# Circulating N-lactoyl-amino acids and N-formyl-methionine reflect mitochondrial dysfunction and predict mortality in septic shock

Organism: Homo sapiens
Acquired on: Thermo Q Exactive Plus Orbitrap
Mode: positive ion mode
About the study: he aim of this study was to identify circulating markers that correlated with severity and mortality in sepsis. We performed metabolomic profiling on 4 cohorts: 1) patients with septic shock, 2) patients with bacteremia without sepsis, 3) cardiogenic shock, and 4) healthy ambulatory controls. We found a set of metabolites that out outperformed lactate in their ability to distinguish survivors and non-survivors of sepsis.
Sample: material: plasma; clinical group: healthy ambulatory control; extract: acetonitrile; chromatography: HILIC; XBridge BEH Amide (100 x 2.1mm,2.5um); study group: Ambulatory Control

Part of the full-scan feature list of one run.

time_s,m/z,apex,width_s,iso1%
398,119.090,7.1e4,20,-
398,204.110,6.2e4,5,-
398,174.087,5.3e4,10,-
398,262.104,5.0e4,4,-
398,138.066,4.4e4,21,-
398,130.159,4.0e4,19,-
398,106.068,2.9e4,19,-
399,143.081,6.5e5,4,-
399,127.050,3.0e5,4,-
399,101.071,3.0e5,37,-
399,158.092,2.6e5,11,-
399,145.061,1.3e5,4,-
399,70.065,8.2e4,10,-
400,75.947,3.6e5,10,-
400,318.087,2.9e5,12,-
400,78.768,2.5e5,14,-
400,217.082,1.9e5,14,-
400,73.398,1.7e5,6,-
400,134.045,1.6e5,24,-
400,203.103,1.4e5,9,-
400,124.037,1.2e5,16,-
400,111.092,1.2e5,29,-
401,349.017,3.5e5,18,-
401,429.012,2.7e5,8,-
401,145.097,2.2e5,7,-
401,73.524,2.0e5,8,-
401,101.047,1.5e5,8,-
401,70.065,1.4e5,5,-
403,166.026,6.3e5,6,-
403,175.031,6.2e5,5,-
403,331.546,5.6e5,6,-
403,627.127,4.9e5,6,-
403,83.060,4.7e5,13,-
403,328.081,4.1e5,7,-
403,339.035,3.9e5,9,-
403,146.044,3.6e5,7,-
403,507.055,3.4e5,7,-
403,77.800,3.3e5,6,-
403,82.759,3.1e5,7,-
403,376.063,3.1e5,6,-
403,74.060,2.7e5,21,-
403,676.046,2.5e5,7,-
403,292.737,1.6e5,7,-
403,125.986,1.6e5,6,-
403,236.090,1.3e5,17,-
403,75.946,1.2e5,10,-
403,99.092,1.2e5,13,-
404,73.452,7.3e5,6,-
404,665.075,6.5e5,7,-
404,661.583,4.8e5,5,-
404,307.114,4.3e5,6,-
404,826.099,3.9e5,5,-
404,390.082,2.6e5,6,-
404,113.071,2.1e5,19,-
404,85.076,2.0e5,13,-
404,205.082,2.0e5,16,-
405,176.055,1.7e5,10,-
406,369.001,2.7e5,13,-
406,203.139,1.5e5,16,-
406,140.002,1.4e5,5,-
407,315.104,4.4e5,6,-
407,683.063,3.5e5,9,-
407,351.013,1.5e5,10,-
407,175.071,1.4e5,17,-
407,204.123,5.1e4,15,-
408,315.095,6.0e5,16,-
408,315.055,4.4e5,6,-
408,114.066,2.6e5,13,-
408,393.057,2.5e5,8,-
408,975.153,1.6e5,5,-
408,315.115,1.6e5,5,-
408,309.093,1.4e5,5,-
408,937.206,1.0e5,6,-
408,228.232,6.6e4,8,-
408,429.023,6.4e4,8,-
408,153.066,4.7e4,12,-
408,155.081,4.2e4,13,-
410,667.099,2.2e5,11,23
410,256.300,1.3e5,172,-
410,337.143,1.1e5,16,-
410,314.899,9.0e4,7,-
410,959.189,8.5e4,7,-
410,131.053,7.6e4,25,-
410,997.135,6.5e4,5,-
410,276.119,6.4e4,8,-
410,166.086,6.4e4,11,-
410,192.050,4.3e4,30,-
410,122.096,4.1e4,86,-
410,364.141,4.0e4,11,-
411,375.008,4.4e5,17,15
411,629.153,2.5e5,10,20
411,72.081,1.4e5,135,-
411,689.082,1.2e5,11,-
411,451.203,9.3e4,8,-
411,407.214,8.9e4,6,-
411,390.982,8.5e4,17,-
411,315.148,6.6e4,6,-
411,104.107,6.2e4,39,-
411,981.170,5.1e4,6,-
411,408.180,3.8e4,10,-
